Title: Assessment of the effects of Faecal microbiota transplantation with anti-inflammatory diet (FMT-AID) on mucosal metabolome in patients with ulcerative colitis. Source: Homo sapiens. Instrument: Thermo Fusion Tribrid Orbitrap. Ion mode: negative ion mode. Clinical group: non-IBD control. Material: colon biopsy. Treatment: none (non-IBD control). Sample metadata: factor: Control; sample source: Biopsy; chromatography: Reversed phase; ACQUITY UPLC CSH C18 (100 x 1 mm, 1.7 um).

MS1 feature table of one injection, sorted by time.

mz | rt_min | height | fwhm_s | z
327.0017 | 8.33 | 9.8e3 | 11 | -
613.0533 | 8.33 | 8.7e3 | 12 | -
675.0235 | 8.33 | 7.9e3 | 12 | -
179.0349 | 8.36 | 1.2e5 | 18 | 1
390.9963 | 8.36 | 1.1e5 | 18 | 1
305.0646 | 8.36 | 3.1e4 | 18 | -
192.3385 | 8.36 | 3.0e4 | 12 | -
346.9844 | 8.36 | 2.6e4 | 14 | -
408.9689 | 8.36 | 1.9e4 | 16 | -
307.0313 | 8.36 | 1.8e4 | 12 | -
231.1239 | 8.36 | 1.7e4 | 14 | -
400.1914 | 8.36 | 1.6e4 | 9 | -
313.0002 | 8.36 | 1.6e4 | 11 | -
432.1815 | 8.36 | 1.5e4 | 7 | -
355.1037 | 8.36 | 1.2e4 | 16 | -
452.9670 | 8.36 | 1.2e4 | 12 | -
229.0119 | 8.36 | 1.2e4 | 27 | -
443.0065 | 8.36 | 1.0e4 | 14 | -
203.0866 | 8.36 | 8.6e3 | 55 | -
173.5383 | 8.38 | 3.5e4 | 28 | -
337.1231 | 8.38 | 3.3e4 | 9 | -
191.0352 | 8.38 | 1.2e4 | 10 | -
406.9687 | 8.38 | 1.1e4 | 14 | -
218.9970 | 8.38 | 9.4e3 | 39 | -
410.9644 | 8.38 | 8.3e3 | 14 | -
386.9845 | 8.38 | 7.6e3 | 10 | -
196.0611 | 8.38 | 6.3e3 | 16 | -
209.0796 | 8.41 | 8.4e4 | 9 | -
458.9837 | 8.41 | 3.4e4 | 18 | -
237.1134 | 8.41 | 2.5e4 | 9 | -
277.0673 | 8.41 | 1.5e4 | 9 | -
125.0971 | 8.41 | 1.4e4 | 7 | -
271.0504 | 8.41 | 1.4e4 | 7 | -
431.2290 | 8.41 | 1.4e4 | 14 | -
418.9800 | 8.41 | 1.3e4 | 7 | -
259.1189 | 8.41 | 1.0e4 | 20 | -
259.0103 | 8.41 | 8.8e3 | 39 | -
145.0869 | 8.44 | 1.2e5 | 12 | -
397.0132 | 8.44 | 5.4e4 | 18 | 1
266.5381 | 8.44 | 8.2e3 | 11 | -
99.0450 | 8.44 | 7.1e3 | 11 | -
594.9588 | 8.44 | 6.3e3 | 7 | -
359.1251 | 8.47 | 9.7e4 | 9 | 1
171.1026 | 8.47 | 8.2e4 | 11 | -
452.1502 | 8.47 | 2.9e4 | 12 | -
526.9712 | 8.47 | 1.8e4 | 16 | -
814.3851 | 8.47 | 1.5e4 | 9 | -
203.1290 | 8.47 | 1.4e4 | 11 | -
241.0732 | 8.47 | 9.3e3 | 9 | -
213.0751 | 8.47 | 7.6e3 | 19 | -
243.1240 | 8.50 | 2.9e4 | 14 | -
211.0977 | 8.50 | 2.5e4 | 39 | -
245.1396 | 8.50 | 1.6e4 | 27 | -
289.1295 | 8.50 | 1.6e4 | 9 | -
375.1661 | 8.50 | 1.2e4 | 7 | -
205.0871 | 8.50 | 8.1e3 | 9 | -
169.0506 | 8.50 | 6.6e3 | 12 | -
202.0722 | 8.50 | 6.5e3 | 23 | -
202.9971 | 8.53 | 7.7e4 | 106 | -
267.0440 | 8.53 | 3.7e4 | 121 | 2
772.3380 | 8.53 | 2.2e4 | 18 | 1
155.0713 | 8.53 | 1.5e4 | 59 | -
253.1084 | 8.53 | 1.0e4 | 21 | -
406.1986 | 8.53 | 1.0e4 | 7 | -
169.0142 | 8.53 | 9.7e3 | 52 | -
262.0699 | 8.53 | 7.3e3 | 11 | -
93.0344 | 8.53 | 6.5e3 | 23 | -
193.9519 | 8.53 | 5.7e3 | 9 | -
289.1659 | 8.56 | 3.9e4 | 9 | -
185.0819 | 8.56 | 3.5e4 | 73 | -
341.0426 | 8.56 | 3.5e4 | 7 | -
177.0557 | 8.56 | 3.3e4 | 12 | -
267.1240 | 8.56 | 2.0e4 | 12 | -
317.1508 | 8.56 | 1.1e4 | 16 | -
231.1239 | 8.56 | 1.0e4 | 16 | -
256.9553 | 8.56 | 9.0e3 | 25 | -
186.0772 | 8.56 | 8.4e3 | 39 | -
116.9304 | 8.56 | 8.1e3 | 11 | -
136.0403 | 8.56 | 6.8e3 | 9 | -
211.0612 | 8.56 | 6.8e3 | 21 | -
199.0976 | 8.59 | 6.4e4 | 12 | -
209.0949 | 8.59 | 1.3e4 | 59 | -
360.2394 | 8.59 | 1.2e4 | 9 | -
286.9699 | 8.59 | 1.1e4 | 43 | -
275.1502 | 8.59 | 1.1e4 | 14 | -
328.8897 | 8.59 | 9.9e3 | 36 | -
161.9356 | 8.59 | 9.6e3 | 21 | -
246.9366 | 8.59 | 7.8e3 | 23 | -
153.0556 | 8.59 | 7.3e3 | 12 | -
172.9913 | 8.62 | 1.0e5 | 101 | -
129.9756 | 8.62 | 8.9e4 | 52 | -
146.9658 | 8.62 | 8.6e4 | 46 | -
243.0334 | 8.62 | 3.4e4 | 99 | -
273.1346 | 8.62 | 3.0e4 | 11 | -
244.9717 | 8.62 | 2.2e4 | 43 | -
300.9023 | 8.62 | 1.5e4 | 48 | -
671.3081 | 8.62 | 1.4e4 | 7 | -
320.8865 | 8.62 | 1.2e4 | 52 | -
161.0356 | 8.62 | 8.2e3 | 9 | -
98.0246 | 8.62 | 8.0e3 | 39 | -
245.1032 | 8.62 | 7.7e3 | 12 | -
277.1084 | 8.62 | 7.4e3 | 9 | -
153.0031 | 8.62 | 7.1e3 | 11 | -
514.8935 | 8.65 | 2.9e4 | 43 | -
306.9193 | 8.65 | 2.1e4 | 41 | -
215.9218 | 8.65 | 2.0e4 | 37 | -
176.9603 | 8.65 | 1.5e4 | 55 | -
218.9723 | 8.65 | 1.3e4 | 52 | -
303.9138 | 8.65 | 7.3e3 | 25 | -
164.0716 | 8.65 | 6.9e3 | 21 | -
644.8514 | 8.65 | 6.7e3 | 12 | -
152.0352 | 8.68 | 6.7e4 | 12 | -
174.0020 | 8.68 | 2.4e4 | 50 | -
232.9148 | 8.68 | 1.9e4 | 46 | -
266.0181 | 8.68 | 1.8e4 | 87 | -
241.1083 | 8.68 | 1.4e4 | 16 | -
153.0192 | 8.68 | 1.3e4 | 321 | -
582.8811 | 8.68 | 1.2e4 | 37 | -
189.1132 | 8.68 | 1.1e4 | 16 | -
233.0672 | 8.68 | 1.1e4 | 41 | -
180.0158 | 8.68 | 1.1e4 | 119 | -
241.0391 | 8.68 | 1.0e4 | 12 | -
158.0458 | 8.68 | 8.5e3 | 37 | -
246.0625 | 8.68 | 8.0e3 | 37 | -
159.1026 | 8.71 | 1.2e5 | 9 | 1
157.0117 | 8.71 | 6.1e4 | 59 | -
304.9142 | 8.71 | 5.3e4 | 52 | -
362.2186 | 8.71 | 4.1e4 | 7 | -
387.0077 | 8.71 | 2.4e4 | 9 | -
508.8766 | 8.71 | 2.3e4 | 39 | -
178.0509 | 8.71 | 2.3e4 | 16 | -
407.2079 | 8.71 | 1.5e4 | 9 | -
239.0926 | 8.71 | 1.3e4 | 16 | -
130.9281 | 8.71 | 1.1e4 | 39 | -
171.9469 | 8.71 | 1.1e4 | 59 | -
90.9957 | 8.71 | 9.4e3 | 32 | -
420.9068 | 8.71 | 9.2e3 | 37 | -
207.9676 | 8.71 | 9.2e3 | 51 | -
167.0713 | 8.71 | 9.1e3 | 30 | -
182.0458 | 8.71 | 9.1e3 | 112 | -
258.1713 | 8.74 | 9.3e4 | 7 | 1
146.9385 | 8.74 | 4.4e4 | 87 | -
223.0284 | 8.74 | 1.8e4 | 11 | -
187.0400 | 8.74 | 1.4e4 | 11 | -
349.9068 | 8.74 | 1.2e4 | 37 | -
268.9549 | 8.74 | 9.3e3 | 34 | -
188.9331 | 8.74 | 7.9e3 | 16 | -
196.9219 | 8.74 | 7.3e3 | 16 | -
210.0409 | 8.74 | 6.8e3 | 21 | -
186.9295 | 8.74 | 6.2e3 | 20 | -
302.8993 | 8.74 | 6.2e3 | 11 | -
171.0121 | 8.77 | 6.2e4 | 105 | -
372.9016 | 8.77 | 3.6e4 | 44 | -
440.8891 | 8.77 | 3.2e4 | 43 | -
394.8911 | 8.77 | 1.9e4 | 48 | -
207.0662 | 8.77 | 1.5e4 | 18 | -
576.8640 | 8.77 | 1.3e4 | 34 | -
102.9486 | 8.77 | 1.2e4 | 59 | -
371.9011 | 8.77 | 9.8e3 | 30 | -
215.1289 | 8.77 | 7.9e3 | 11 | -
334.9067 | 8.77 | 7.3e3 | 16 | -
254.0726 | 8.77 | 6.7e3 | 12 | -
422.1823 | 8.80 | 8.0e4 | 7 | -
491.1381 | 8.80 | 7.7e4 | 7 | -
102.9566 | 8.80 | 6.3e4 | 57 | -
163.0400 | 8.80 | 6.1e4 | 94 | -
395.1632 | 8.80 | 5.1e4 | 7 | -
223.0961 | 8.80 | 2.0e4 | 11 | -
294.9538 | 8.80 | 1.7e4 | 53 | -
203.4987 | 8.80 | 1.6e4 | 99 | -
398.8868 | 8.80 | 9.3e3 | 36 | -
238.9318 | 8.83 | 1.9e4 | 44 | -
315.1275 | 8.83 | 1.4e4 | 99 | -
166.9243 | 8.83 | 1.4e4 | 55 | -
257.1396 | 8.83 | 1.3e4 | 57 | -
253.1447 | 8.83 | 1.3e4 | 14 | -
180.8996 | 8.83 | 1.3e4 | 44 | -
253.9188 | 8.83 | 1.2e4 | 59 | -
324.8825 | 8.83 | 9.3e3 | 34 | -
164.0352 | 8.83 | 7.8e3 | 30 | -
288.9366 | 8.83 | 7.7e3 | 23 | -
317.9514 | 8.83 | 5.9e3 | 25 | -
482.8773 | 8.83 | 5.9e3 | 9 | -
190.9284 | 8.86 | 1.0e5 | 82 | -
293.1608 | 8.86 | 5.8e4 | 9 | -
387.2390 | 8.86 | 4.1e4 | 9 | -
91.0134 | 8.86 | 3.7e4 | 9 | -
213.1133 | 8.86 | 3.2e4 | 20 | -
265.1083 | 8.86 | 2.3e4 | 12 | -
368.8898 | 8.86 | 1.5e4 | 41 | -
259.1553 | 8.86 | 9.9e3 | 21 | -
327.9214 | 8.86 | 9.0e3 | 30 | -
262.0700 | 8.86 | 8.4e3 | 12 | -
354.9574 | 8.86 | 8.1e3 | 30 | -
362.8753 | 8.86 | 7.8e3 | 28 | -
174.9606 | 8.86 | 7.4e3 | 28 | -
130.9609 | 8.86 | 6.8e3 | 23 | -
241.0120 | 8.86 | 6.3e3 | 16 | -
294.9860 | 8.89 | 1.0e5 | 14 | -
248.9805 | 8.89 | 9.4e4 | 14 | -
140.9860 | 8.89 | 7.0e4 | 66 | -
260.9164 | 8.89 | 4.5e4 | 52 | -
232.5612 | 8.89 | 4.1e4 | 90 | -
90.9939 | 8.89 | 4.1e4 | 25 | -
246.0750 | 8.89 | 3.6e4 | 94 | -
326.9035 | 8.89 | 2.1e4 | 48 | -
299.9193 | 8.89 | 1.8e4 | 44 | -
160.9766 | 8.89 | 1.3e4 | 67 | -
112.9876 | 8.89 | 1.2e4 | 37 | -
259.9339 | 8.89 | 1.2e4 | 43 | -
389.2546 | 8.89 | 1.1e4 | 7 | -
248.0725 | 8.89 | 1.1e4 | 71 | -
112.9719 | 8.89 | 1.0e4 | 48 | -
255.1240 | 8.89 | 1.0e4 | 39 | -
89.0149 | 8.89 | 9.8e3 | 30 | -
233.0013 | 8.89 | 9.4e3 | 46 | -
259.1189 | 8.89 | 8.9e3 | 11 | -
292.9869 | 8.89 | 8.9e3 | 39 | -
159.9793 | 8.89 | 8.5e3 | 41 | -
116.9143 | 8.89 | 8.3e3 | 18 | -
100.9449 | 8.89 | 6.9e3 | 23 | -
353.1509 | 8.92 | 5.4e4 | 11 | -
421.1871 | 8.92 | 4.7e4 | 7 | -
266.0362 | 8.92 | 3.1e4 | 106 | -
148.9187 | 8.92 | 2.4e4 | 82 | -
638.2758 | 8.92 | 2.0e4 | 7 | -
148.9389 | 8.92 | 1.2e4 | 55 | -
403.1973 | 8.92 | 1.1e4 | 7 | -
374.9067 | 8.92 | 1.1e4 | 36 | -
456.8616 | 8.92 | 8.7e3 | 21 | -
181.0870 | 8.92 | 8.1e3 | 41 | -
231.9318 | 8.95 | 9.8e4 | 162 | -
378.9186 | 8.95 | 9.7e4 | 44 | -
329.1906 | 8.95 | 8.7e4 | 9 | -
223.0977 | 8.95 | 7.3e4 | 11 | -
240.0515 | 8.95 | 2.9e4 | 12 | -
258.9160 | 8.95 | 2.8e4 | 57 | -
104.9537 | 8.95 | 2.6e4 | 48 | -
302.1975 | 8.95 | 2.2e4 | 11 | -
656.2865 | 8.95 | 1.7e4 | 9 | -
541.2658 | 8.95 | 1.6e4 | 11 | -
243.9470 | 8.95 | 1.6e4 | 55 | -
285.0730 | 8.95 | 1.5e4 | 7 | -
330.8994 | 8.95 | 1.5e4 | 48 | -
411.2390 | 8.95 | 1.5e4 | 9 | -
343.2128 | 8.95 | 1.2e4 | 30 | -
224.9993 | 8.95 | 1.0e4 | 41 | -
218.9635 | 8.95 | 9.8e3 | 36 | -
345.2284 | 8.95 | 9.8e3 | 7 | -
257.9191 | 8.95 | 9.8e3 | 50 | -
90.7730 | 8.95 | 9.6e3 | 20 | -
383.2077 | 8.95 | 9.2e3 | 11 | -
130.9835 | 8.95 | 7.8e3 | 20 | -
240.9288 | 8.95 | 7.0e3 | 11 | -
159.1026 | 8.98 | 1.1e5 | 11 | -
446.9061 | 8.98 | 4.5e4 | 43 | -
384.9356 | 8.98 | 4.3e4 | 44 | -
231.0516 | 8.98 | 3.5e4 | 90 | -
316.2131 | 8.98 | 2.5e4 | 11 | -
257.0491 | 8.98 | 2.3e4 | 91 | -
396.8913 | 8.98 | 2.2e4 | 43 | -
213.0153 | 8.98 | 2.0e4 | 53 | -
233.0573 | 8.98 | 2.0e4 | 108 | -
390.8745 | 8.98 | 1.6e4 | 43 | -
458.8617 | 8.98 | 1.4e4 | 41 | -
464.8787 | 8.98 | 1.1e4 | 37 | -
266.9193 | 8.98 | 9.2e3 | 32 | -
145.9416 | 8.98 | 8.7e3 | 60 | -
154.9904 | 9.01 | 5.7e4 | 7 | -
166.0509 | 9.01 | 3.8e4 | 12 | -
287.1502 | 9.01 | 3.2e4 | 11 | -
185.0383 | 9.01 | 2.5e4 | 92 | -
376.2342 | 9.01 | 2.5e4 | 7 | -
189.9315 | 9.01 | 2.3e4 | 80 | -
322.8869 | 9.01 | 1.9e4 | 66 | -
156.9875 | 9.01 | 1.7e4 | 7 | -
260.9023 | 9.01 | 1.4e4 | 57 | -
520.9105 | 9.01 | 1.4e4 | 37 | -
429.1952 | 9.01 | 1.0e4 | 25 | -
176.9520 | 9.01 | 9.0e3 | 44 | -
209.1183 | 9.01 | 8.9e3 | 12 | -
259.0103 | 9.01 | 8.7e3 | 18 | -
362.9411 | 9.01 | 8.2e3 | 32 | -
102.9377 | 9.01 | 7.8e3 | 34 | -
272.1869 | 9.04 | 1.1e5 | 9 | -
316.9480 | 9.04 | 9.9e4 | 50 | -
395.1826 | 9.04 | 7.4e4 | 5 | -
253.1084 | 9.04 | 6.1e4 | 9 | -
209.0820 | 9.04 | 3.2e4 | 9 | -
198.9316 | 9.04 | 3.0e4 | 57 | -
452.9230 | 9.04 | 2.5e4 | 41 | -
225.1133 | 9.04 | 2.4e4 | 20 | -
154.0509 | 9.04 | 8.7e3 | 53 | -
192.9288 | 9.07 | 1.2e5 | 78 | -
483.2350 | 9.07 | 6.6e4 | 7 | -
262.9119 | 9.07 | 2.0e4 | 57 | -
299.0311 | 9.07 | 1.8e4 | 20 | -
283.1553 | 9.07 | 1.8e4 | 16 | -
213.9639 | 9.07 | 1.3e4 | 71 | -
90.9972 | 9.07 | 9.6e3 | 18 | -
379.9220 | 9.07 | 8.4e3 | 34 | -
417.2133 | 9.10 | 3.1e4 | 7 | -
407.2066 | 9.10 | 2.8e4 | 14 | -
179.0713 | 9.10 | 2.6e4 | 12 | -
381.2270 | 9.10 | 1.6e4 | 20 | -
197.0203 | 9.10 | 1.6e4 | 12 | -
215.0514 | 9.10 | 1.3e4 | 9 | -
281.1760 | 9.10 | 1.3e4 | 7 | -
640.2910 | 9.10 | 1.1e4 | 7 | -
365.1971 | 9.10 | 1.0e4 | 9 | -
552.3675 | 9.10 | 1.0e4 | 25 | -
100.9351 | 9.10 | 1.0e4 | 30 | -
255.1603 | 9.10 | 9.5e3 | 9 | -
169.0870 | 9.12 | 9.0e4 | 12 | -
146.9232 | 9.12 | 6.3e4 | 82 | -
410.2088 | 9.12 | 6.1e4 | 9 | -
286.2026 | 9.12 | 3.6e4 | 7 | -
375.2296 | 9.12 | 3.1e4 | 9 | -
235.0977 | 9.12 | 2.0e4 | 11 | -
313.2022 | 9.12 | 1.9e4 | 9 | -
304.0399 | 9.12 | 1.6e4 | 68 | -
224.0567 | 9.12 | 1.3e4 | 9 | -
196.0108 | 9.12 | 1.1e4 | 66 | -
246.5768 | 9.12 | 9.3e3 | 55 | -
173.1183 | 9.15 | 1.0e5 | 9 | -
431.1713 | 9.15 | 8.4e4 | 7 | -
325.1661 | 9.15 | 5.9e4 | 11 | -
194.9243 | 9.15 | 4.6e4 | 80 | -
328.9039 | 9.15 | 3.5e4 | 52 | -
226.9661 | 9.15 | 2.6e4 | 53 | -
289.0695 | 9.15 | 2.4e4 | 7 | -
271.1553 | 9.15 | 2.2e4 | 20 | -
255.0728 | 9.15 | 2.1e4 | 11 | -
267.0876 | 9.15 | 1.6e4 | 11 | -
183.1026 | 9.15 | 1.5e4 | 32 | -
528.2641 | 9.15 | 7.7e3 | 12 | -
237.1135 | 9.18 | 4.4e4 | 9 | -
211.1340 | 9.18 | 2.8e4 | 12 | -
192.0666 | 9.18 | 2.4e4 | 117 | -
625.2619 | 9.18 | 2.0e4 | 11 | -
130.9287 | 9.18 | 1.5e4 | 39 | -
238.0776 | 9.18 | 1.5e4 | 100 | -
315.2178 | 9.18 | 1.1e4 | 7 | -
89.0259 | 9.18 | 8.9e3 | 21 | -
241.1447 | 9.21 | 6.0e4 | 13 | -
393.1661 | 9.21 | 4.8e4 | 7 | -
225.1497 | 9.21 | 4.2e4 | 9 | -
417.1896 | 9.21 | 3.6e4 | 11 | -
371.2440 | 9.21 | 3.5e4 | 14 | -
357.0618 | 9.21 | 2.6e4 | 7 | -
199.1340 | 9.21 | 2.2e4 | 14 | -
159.9468 | 9.21 | 1.3e4 | 37 | -
297.1709 | 9.21 | 1.0e4 | 27 | -
227.1290 | 9.24 | 8.1e4 | 11 | -
289.1059 | 9.24 | 6.7e4 | 7 | -
278.1530 | 9.24 | 5.6e4 | 5 | -
357.0932 | 9.24 | 4.6e4 | 7 | -
294.1713 | 9.24 | 3.2e4 | 7 | -
411.2389 | 9.24 | 2.0e4 | 16 | -
221.1184 | 9.24 | 1.7e4 | 20 | -
232.9319 | 9.24 | 1.2e4 | 114 | -
257.1760 | 9.24 | 1.1e4 | 19 | -
399.2026 | 9.27 | 1.0e5 | 14 | -
437.2158 | 9.27 | 8.0e4 | 9 | 1
431.2287 | 9.27 | 4.5e4 | 9 | -
426.2264 | 9.27 | 4.1e4 | 80 | -
90.9936 | 9.27 | 3.9e4 | 23 | -
297.1346 | 9.27 | 3.2e4 | 7 | -
319.1163 | 9.27 | 2.7e4 | 7 | -
435.2001 | 9.27 | 2.5e4 | 12 | -
279.1239 | 9.27 | 1.9e4 | 9 | -
224.0620 | 9.27 | 1.6e4 | 57 | -
201.0557 | 9.27 | 1.5e4 | 7 | -
385.1790 | 9.27 | 1.4e4 | 7 | -
420.2603 | 9.27 | 9.2e3 | 12 | -
100.9221 | 9.27 | 8.7e3 | 29 | -
286.2025 | 9.30 | 1.2e5 | 9 | -
380.2211 | 9.30 | 9.6e4 | 7 | -
272.1869 | 9.30 | 8.9e4 | 9 | -
294.1842 | 9.30 | 5.5e4 | 7 | -
407.2401 | 9.30 | 4.7e4 | 7 | -
451.2315 | 9.30 | 4.5e4 | 11 | -
173.9261 | 9.30 | 4.4e4 | 55 | -
129.9362 | 9.30 | 3.0e4 | 59 | -
429.2495 | 9.30 | 2.5e4 | 12 | -
405.2051 | 9.30 | 2.1e4 | 14 | -
301.1658 | 9.30 | 1.4e4 | 12 | -
325.2021 | 9.30 | 1.3e4 | 25 | -
188.9515 | 9.30 | 1.3e4 | 11 | -
177.0920 | 9.33 | 5.9e4 | 9 | -
239.0926 | 9.33 | 5.5e4 | 7 | -
209.1547 | 9.33 | 4.6e4 | 7 | -
327.2178 | 9.33 | 2.6e4 | 18 | -
279.1603 | 9.33 | 1.7e4 | 11 | -
197.0092 | 9.33 | 9.7e3 | 28 | -
269.1396 | 9.36 | 8.4e4 | 11 | 1
487.1926 | 9.36 | 5.4e4 | 7 | -
209.0820 | 9.36 | 2.5e4 | 12 | -
189.1285 | 9.36 | 2.2e4 | 9 | -
351.2339 | 9.36 | 1.6e4 | 7 | -
